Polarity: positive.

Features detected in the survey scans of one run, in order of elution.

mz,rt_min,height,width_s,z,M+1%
575.538,15.98,4.4e1,3,-,-
643.593,15.98,4.0e1,2,-,-
500.517,15.98,2.5e1,9,-,-
671.639,15.98,2.2e1,4,-,-
142.988,15.98,2.0e1,3,-,-
683.608,15.98,1.6e1,6,-,-
566.882,15.98,1.6e1,5,-,-
591.563,15.99,6.4e1,4,-,-
658.618,15.99,6.3e1,8,-,-
714.682,15.99,3.4e1,10,-,-
556.468,15.99,2.2e1,6,-,-
742.722,15.99,1.8e1,4,-,-
456.449,15.99,1.6e1,5,-,-
520.489,16.00,6.2e1,7,-,-
589.553,16.00,5.2e1,13,-,-
628.591,16.00,5.1e1,3,-,-
661.649,16.00,3.3e1,5,-,-
223.986,16.00,3.3e1,7,-,-
486.499,16.00,2.0e1,6,-,-
186.143,16.00,1.7e1,4,-,-
502.438,16.00,1.5e1,5,-,-
624.643,16.01,7.6e1,5,-,-
605.578,16.01,6.5e1,14,-,-
621.621,16.01,5.9e1,5,-,-
629.576,16.01,4.5e1,20,-,-
639.660,16.01,3.7e1,10,-,-
693.706,16.01,3.3e1,3,-,-
393.303,16.01,1.8e1,5,-,-
421.335,16.01,1.7e1,5,-,-
458.465,16.01,1.6e1,5,-,-
105.954,16.01,1.5e1,8,-,-
565.550,16.02,7.5e1,14,-,-
526.537,16.02,6.8e1,6,-,-
539.538,16.02,5.6e1,7,-,-
615.554,16.02,4.4e1,5,-,-
675.649,16.02,2.8e1,3,-,-
570.480,16.02,2.6e1,3,-,-
669.596,16.02,2.2e1,9,-,-
754.696,16.02,1.6e1,5,-,-
597.613,16.02,5.4e1,4,-,-
482.478,16.02,3.9e1,2,-,-
544.498,16.02,3.6e1,3,-,-
614.557,16.03,6.8e1,11,-,-
537.521,16.03,5.5e1,55,-,-
631.595,16.03,5.1e1,11,-,-
572.516,16.03,4.4e1,2,-,-
528.550,16.03,3.9e1,6,-,-
430.913,16.03,3.5e1,7,-,-
507.274,16.03,2.5e1,5,-,-
143.960,16.04,7.5e1,17,-,-
642.599,16.04,4.7e1,4,1,55
704.704,16.04,4.2e1,7,-,-
547.490,16.04,3.7e1,8,-,-
707.731,16.04,1.9e1,7,-,-
575.414,16.04,1.4e1,3,-,-
607.597,16.05,6.5e1,22,-,-
575.529,16.05,4.6e1,11,-,-
513.526,16.05,2.8e1,5,-,-
145.954,16.05,2.6e1,5,-,-
505.247,16.05,2.3e1,5,-,-
768.745,16.05,1.3e1,3,-,-
226.951,16.06,7.7e1,13,-,-
577.551,16.06,6.2e1,42,-,-
470.460,16.06,3.8e1,4,-,-
689.677,16.06,3.2e1,17,-,-
679.696,16.06,3.0e1,11,-,-
671.633,16.06,2.5e1,5,-,-
284.297,16.06,1.7e1,3,-,-
401.933,16.06,1.3e1,3,-,-
553.556,16.07,6.4e1,16,-,-
496.484,16.07,6.1e1,12,-,-
649.644,16.07,5.1e1,10,-,-
484.477,16.07,4.3e1,5,-,-
587.534,16.07,3.3e1,6,-,-
716.702,16.07,3.2e1,8,-,-
543.558,16.07,2.6e1,4,-,-
490.444,16.07,2.2e1,7,-,-
454.443,16.07,1.8e1,4,-,-
365.106,16.07,1.7e1,2,-,-
560.518,16.08,6.8e1,3,-,-
642.592,16.08,6.2e1,12,-,-
591.556,16.08,5.9e1,7,-,-
658.632,16.08,5.8e1,5,-,-
570.592,16.08,5.2e1,14,-,-
684.643,16.08,4.2e1,4,-,-
702.705,16.08,4.2e1,5,-,-
523.498,16.08,4.1e1,15,-,-
676.665,16.09,6.3e1,13,-,-
569.586,16.09,5.5e1,10,-,-
688.670,16.09,5.2e1,7,-,-
532.481,16.09,4.2e1,7,-,-
598.511,16.09,3.6e1,4,-,-
726.683,16.09,2.6e1,5,-,-
585.622,16.09,1.4e1,6,-,-
603.559,16.10,4.8e1,6,-,-
555.570,16.10,4.3e1,12,-,-
561.508,16.10,3.7e1,9,-,-
509.484,16.10,3.3e1,4,-,-
186.981,16.10,2.6e1,11,-,-
142.992,16.10,1.8e1,7,-,-
449.360,16.10,1.6e1,7,-,-
529.555,16.10,1.5e1,5,-,-
469.933,16.10,1.3e1,3,-,-
567.570,16.11,5.9e1,3,-,-
633.614,16.11,5.7e1,17,-,-
643.589,16.11,2.8e1,10,-,-
480.452,16.11,2.5e1,3,-,-
619.595,16.12,6.1e1,26,-,-
645.611,16.12,4.7e1,18,-,-
704.709,16.12,3.6e1,4,-,-
399.314,16.12,2.2e1,4,-,-
529.398,16.12,1.9e1,5,-,-
100.011,16.12,1.7e1,11,-,-
838.829,16.12,1.7e1,4,-,-
357.268,16.12,1.3e1,4,-,-
628.578,16.13,6.5e1,6,-,-
678.693,16.13,5.9e1,2,-,-
631.591,16.13,4.7e1,8,-,-
583.601,16.13,4.4e1,5,-,-
677.675,16.13,4.0e1,9,-,-
527.534,16.13,3.5e1,3,-,-
698.663,16.13,3.4e1,11,-,-
531.386,16.13,2.1e1,4,-,-
744.737,16.13,1.8e1,5,-,-
485.348,16.13,1.4e1,4,-,-
621.612,16.13,6.9e1,8,-,-
600.551,16.13,6.2e1,7,-,-
565.544,16.13,5.8e1,3,-,-
549.514,16.13,4.9e1,18,-,-
482.467,16.13,4.5e1,2,-,-
558.496,16.13,3.9e1,6,-,-
659.625,16.13,3.8e1,6,-,-
653.678,16.13,3.6e1,4,-,-
559.503,16.13,3.2e1,5,-,-
657.608,16.13,3.1e1,10,-,-
504.450,16.13,3.1e1,14,-,-
310.314,16.13,1.4e1,3,-,-
508.490,16.14,6.0e1,6,-,-
720.723,16.14,3.2e1,9,-,-
497.490,16.14,3.0e1,8,-,-
766.733,16.14,1.9e1,4,-,-
717.704,16.14,1.7e1,5,-,-
760.770,16.14,1.5e1,9,-,-
560.513,16.15,6.8e1,6,-,-
520.489,16.15,4.9e1,6,-,-
511.497,16.15,4.0e1,9,-,-
625.641,16.15,3.9e1,4,-,-
558.508,16.15,3.8e1,4,-,-
129.988,16.15,2.8e1,9,-,-
440.419,16.15,1.4e1,5,-,-
658.619,16.16,6.4e1,7,-,-
539.537,16.16,5.6e1,3,-,-
589.558,16.16,4.2e1,3,-,-
494.459,16.16,3.9e1,8,-,-
521.484,16.16,3.1e1,13,-,-
611.630,16.16,3.0e1,4,-,-
559.491,16.16,2.9e1,4,-,-
667.683,16.16,2.7e1,5,-,-
112.519,16.16,1.9e1,6,-,-
758.737,16.16,1.6e1,6,-,-
595.595,16.17,7.1e1,29,-,-
678.681,16.17,6.3e1,5,-,-
158.966,16.17,5.4e1,15,-,-
365.108,16.17,1.5e1,3,-,-
649.630,16.18,5.3e1,5,-,-
338.341,16.18,4.8e1,13,-,-
681.689,16.18,3.4e1,4,-,-
718.714,16.18,3.0e1,3,-,-
182.965,16.18,2.5e1,7,-,-
326.880,16.18,1.9e1,4,-,-
147.936,16.18,1.6e1,4,-,-
542.563,16.18,4.5e1,6,1,41
597.612,16.18,4.3e1,7,-,-
561.507,16.18,3.8e1,4,-,-
484.487,16.18,3.8e1,5,-,-
494.476,16.18,3.6e1,4,-,-
530.468,16.18,3.4e1,5,-,-
441.310,16.18,2.2e1,5,-,-
575.406,16.18,1.7e1,5,-,-
768.743,16.18,1.7e1,6,-,-
567.558,16.19,6.4e1,6,-,-
661.638,16.19,3.9e1,8,-,-
362.927,16.19,3.7e1,6,-,-
492.454,16.19,3.4e1,18,-,-
186.148,16.19,2.1e1,4,-,-
102.091,16.19,1.9e1,8,-,-
543.464,16.19,1.4e1,4,-,-
579.570,16.20,7.7e1,19,-,-
574.538,16.20,7.1e1,7,-,-
621.609,16.20,6.0e1,3,-,-
637.630,16.20,5.2e1,11,-,-
647.635,16.20,4.7e1,9,-,-
675.666,16.20,4.3e1,12,-,-
715.675,16.20,1.9e1,4,-,-
472.470,16.20,1.6e1,3,-,-
678.693,16.21,6.2e1,7,-,-
716.706,16.21,3.3e1,5,-,-
669.618,16.21,3.1e1,4,-,-
689.667,16.21,3.0e1,4,-,-
341.273,16.21,2.7e1,4,-,-
519.476,16.21,2.5e1,4,-,-
509.483,16.21,2.4e1,3,-,-
625.528,16.21,1.9e1,4,-,-
609.608,16.22,6.4e1,10,-,-
651.664,16.22,4.3e1,6,-,-
720.718,16.22,3.1e1,6,-,-
466.449,16.22,2.0e1,8,-,-
762.766,16.22,1.4e1,4,-,-
658.629,16.23,6.5e1,9,-,-
672.642,16.23,5.9e1,19,-,-
656.615,16.23,5.3e1,22,-,-
413.276,16.23,3.9e1,5,-,-
521.481,16.23,3.3e1,3,-,-
566.889,16.23,2.4e1,5,-,-
752.715,16.23,1.3e1,5,-,-
642.600,16.24,5.3e1,2,-,-
482.475,16.24,3.6e1,6,-,-
734.779,16.24,3.4e1,3,-,-
613.534,16.24,2.5e1,3,-,-
464.412,16.24,1.9e1,3,-,-
478.436,16.24,1.9e1,10,-,-
472.480,16.24,1.8e1,4,-,-
681.722,16.24,1.5e1,4,-,-
496.487,16.24,5.9e1,9,-,-
556.573,16.24,5.0e1,13,-,-
511.502,16.24,4.4e1,8,-,-
341.268,16.24,2.1e1,4,-,-
739.692,16.24,1.6e1,7,-,-
158.964,16.25,6.2e1,11,-,-
688.666,16.25,5.3e1,9,-,-
666.674,16.25,5.2e1,8,-,-
498.499,16.25,4.8e1,3,-,-
523.491,16.25,4.7e1,3,-,-
640.587,16.25,3.5e1,4,-,-
732.732,16.25,2.8e1,5,-,-
537.907,16.25,2.0e1,8,-,-
115.086,16.25,2.0e1,7,-,-
526.529,16.26,7.3e1,12,-,-
565.548,16.26,6.4e1,8,-,-
586.535,16.26,5.3e1,4,-,-
704.708,16.26,4.4e1,10,1,67
413.267,16.26,3.8e1,3,-,-
599.530,16.26,3.4e1,7,-,-
533.490,16.26,3.2e1,9,-,-
441.327,16.26,2.3e1,5,-,-
505.437,16.26,1.5e1,6,-,-
574.529,16.27,7.6e1,21,-,-
638.638,16.27,7.0e1,4,-,-
621.613,16.27,6.1e1,8,-,-
140.993,16.27,3.2e1,5,-,-
641.574,16.27,3.0e1,5,-,-
567.569,16.28,6.6e1,6,-,-
560.518,16.28,6.3e1,23,-,-
617.580,16.28,5.6e1,19,-,-
677.659,16.28,3.5e1,5,-,-
443.334,16.28,2.8e1,6,-,-
557.483,16.28,2.0e1,4,-,-
384.340,16.28,1.9e1,5,-,-
619.593,16.29,6.1e1,3,-,-
494.481,16.29,3.8e1,4,-,-
184.988,16.29,3.7e1,3,-,-
480.451,16.29,3.6e1,4,-,-
714.692,16.29,3.4e1,6,-,-
487.371,16.29,3.3e1,3,-,-
585.507,16.29,2.3e1,4,-,-
652.664,16.29,7.4e1,6,-,-
506.459,16.29,4.3e1,5,-,-
718.705,16.29,3.3e1,7,-,-
514.535,16.29,2.9e1,4,-,-
401.941,16.29,2.2e1,12,-,-
472.487,16.29,2.1e1,3,-,-
147.935,16.29,1.5e1,4,-,-
647.621,16.30,4.9e1,6,-,-
523.501,16.30,4.7e1,6,-,-
498.498,16.30,4.6e1,11,-,-
665.677,16.30,4.4e1,14,-,-
399.312,16.30,3.3e1,8,-,-
611.628,16.30,3.2e1,5,-,-
481.462,16.30,1.4e1,5,-,-
539.534,16.31,5.0e1,22,-,-
549.514,16.31,5.0e1,9,-,-
642.604,16.31,5.0e1,3,-,-
541.555,16.31,3.3e1,5,-,-
635.621,16.32,6.5e1,8,-,-
654.611,16.32,4.9e1,3,-,-
572.509,16.32,3.9e1,4,-,-
639.665,16.32,3.1e1,5,-,-
498.900,16.32,2.4e1,13,-,-
355.286,16.32,2.3e1,4,-,-
585.618,16.32,2.3e1,5,-,-
495.475,16.32,2.1e1,5,-,-
313.237,16.32,2.0e1,8,-,-
575.415,16.32,1.9e1,6,-,-
756.744,16.32,1.9e1,6,-,-
579.557,16.33,6.3e1,5,-,-
551.537,16.33,5.7e1,4,-,-
520.488,16.33,5.6e1,8,-,-
583.598,16.33,5.3e1,11,-,-
558.507,16.33,3.8e1,4,-,-
535.488,16.33,3.3e1,5,-,-
689.664,16.33,2.9e1,4,-,-
712.667,16.33,2.3e1,4,-,-
136.023,16.33,1.8e1,4,-,-
472.345,16.33,1.8e1,2,-,-
483.471,16.33,1.7e1,6,-,-
485.490,16.33,1.7e1,3,-,-
595.592,16.34,7.3e1,11,-,-
603.565,16.34,5.0e1,11,-,-
555.569,16.34,4.0e1,5,-,-
485.369,16.34,3.0e1,4,-,-
734.756,16.34,3.0e1,5,-,-
626.669,16.34,2.8e1,5,-,-
336.327,16.34,2.1e1,4,-,-
139.992,16.35,3.6e1,4,-,-
530.475,16.35,3.1e1,4,-,-
504.451,16.35,2.5e1,5,-,-
669.613,16.35,2.4e1,5,-,-
265.965,16.35,6.5e1,13,-,-
577.544,16.35,5.4e1,19,-,-
546.496,16.35,4.9e1,3,-,-
494.466,16.35,4.2e1,10,-,-
601.545,16.35,4.0e1,4,-,-
441.343,16.35,3.7e1,10,-,-
468.462,16.35,2.8e1,5,-,-
497.498,16.35,2.3e1,7,-,-
140.998,16.35,2.3e1,8,-,-
683.616,16.35,1.7e1,5,-,-
512.505,16.36,5.3e1,4,-,-
575.528,16.36,5.3e1,12,-,-
691.686,16.36,3.7e1,2,-,-
535.498,16.36,3.5e1,5,-,-
129.990,16.36,2.9e1,9,-,-
730.716,16.36,2.4e1,5,-,-
469.927,16.36,2.3e1,5,-,-
697.640,16.36,2.1e1,5,-,-
397.289,16.36,1.8e1,5,-,-
170.099,16.36,1.4e1,3,-,-
628.576,16.37,5.8e1,11,-,-
570.484,16.37,2.1e1,3,-,-
326.871,16.37,1.5e1,4,-,-
549.524,16.38,5.1e1,3,-,-
716.709,16.38,3.6e1,2,-,-
452.301,16.38,3.5e1,3,-,-
103.958,16.38,2.9e1,32,-,-
607.593,16.39,6.7e1,9,-,-
581.579,16.39,6.6e1,14,-,-
583.586,16.39,4.8e1,4,-,-
570.603,16.39,4.6e1,4,-,-
680.686,16.39,4.6e1,5,-,-
573.511,16.39,3.1e1,8,-,-
149.931,16.39,1.5e1,4,-,-
565.554,16.40,5.9e1,7,-,-
508.486,16.40,5.6e1,7,-,-
535.504,16.40,3.5e1,4,-,-
547.492,16.40,3.3e1,4,-,-
470.471,16.40,2.7e1,4,-,-
575.398,16.40,1.8e1,3,-,-
481.451,16.40,1.6e1,6,-,-
406.334,16.40,7.7e1,13,1,34
624.643,16.40,7.3e1,4,-,-
659.640,16.40,4.2e1,7,-,-
544.483,16.40,3.0e1,6,-,-
528.553,16.40,2.9e1,4,-,-
115.087,16.40,2.3e1,8,-,-
478.426,16.40,2.2e1,7,-,-
526.535,16.41,6.9e1,10,-,-
631.598,16.41,5.0e1,12,-,-
688.665,16.41,4.7e1,3,-,-
146.982,16.41,4.6e1,33,-,-
661.645,16.41,4.6e1,9,-,-
837.592,16.41,3.8e1,5,-,-
511.504,16.41,2.9e1,8,-,-
184.983,16.41,2.8e1,5,-,-
514.537,16.41,2.8e1,6,-,-
454.439,16.41,2.5e1,3,-,-
681.722,16.41,1.7e1,3,-,-
393.283,16.41,1.5e1,3,-,-
534.502,16.42,6.0e1,17,-,-
672.643,16.42,5.7e1,22,-,-
649.636,16.42,4.8e1,3,-,-
555.569,16.42,3.5e1,3,-,-
500.518,16.42,2.8e1,12,-,-
469.921,16.42,2.6e1,4,-,-
507.465,16.42,2.5e1,6,-,-
519.463,16.42,1.9e1,4,-,-
588.543,16.43,7.0e1,4,-,-
621.614,16.43,6.6e1,20,-,-
652.667,16.43,5.8e1,13,-,-
642.596,16.43,5.4e1,12,-,-
430.911,16.43,5.3e1,5,-,-
480.457,16.43,2.8e1,6,-,-
714.676,16.43,2.7e1,4,-,-
631.589,16.44,5.7e1,14,-,-
628.584,16.44,5.5e1,6,-,-
635.632,16.44,5.3e1,10,-,-
597.617,16.44,4.3e1,7,-,-
793.571,16.44,4.0e1,5,-,-
482.461,16.44,3.7e1,3,-,-
732.745,16.44,3.0e1,4,-,-
129.987,16.44,2.9e1,6,-,-
